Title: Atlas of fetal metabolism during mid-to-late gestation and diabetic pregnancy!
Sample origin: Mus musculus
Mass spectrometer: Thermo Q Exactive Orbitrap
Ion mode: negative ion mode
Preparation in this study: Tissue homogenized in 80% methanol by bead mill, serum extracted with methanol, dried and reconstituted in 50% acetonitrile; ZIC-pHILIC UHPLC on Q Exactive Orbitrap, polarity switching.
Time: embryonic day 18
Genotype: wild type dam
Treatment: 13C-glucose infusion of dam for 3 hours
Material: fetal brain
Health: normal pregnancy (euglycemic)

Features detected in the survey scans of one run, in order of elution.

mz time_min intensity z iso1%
163.0702 3.30 2.1e4 - -
274.0605 3.30 1.3e4 - -
162.0760 3.30 1.3e4 - -
225.0760 3.30 1.1e4 - -
218.0195 3.35 8.4e4 - -
262.0667 3.35 8.3e4 - -
451.1721 3.35 5.6e4 - -
223.0749 3.35 4.2e4 - -
261.0432 3.35 3.1e4 - -
252.0869 3.35 2.1e4 - -
218.1205 3.35 2.0e4 - -
346.0482 3.35 1.8e4 - -
314.1352 3.35 1.5e4 - -
86.0233 3.35 1.5e4 - -
436.2290 3.35 1.3e4 - -
240.0720 3.35 1.3e4 - -
533.1638 3.35 1.2e4 - -
438.1102 3.35 1.2e4 - -
110.9874 3.35 1.2e4 - -
259.0138 3.40 3.5e4 - -
266.0888 3.40 3.4e4 - -
436.1134 3.40 3.4e4 - -
182.0449 3.40 2.4e4 - -
197.9567 3.40 2.4e4 - -
218.0770 3.40 2.4e4 - -
207.0865 3.40 2.3e4 - -
485.1989 3.40 2.2e4 - -
470.0076 3.40 2.1e4 - -
704.3915 3.40 1.7e4 - -
237.0543 3.40 1.6e4 - -
640.2773 3.40 1.3e4 - -
337.8976 3.40 1.2e4 - -
212.0013 3.46 2.1e5 1 8
400.0533 3.46 1.7e5 1 16
163.0170 3.46 1.2e5 - -
215.0664 3.46 8.5e4 1 24
219.1001 3.46 3.4e4 - -
257.0772 3.46 2.8e4 - -
422.0354 3.46 2.1e4 - -
137.0261 3.46 2.0e4 - -
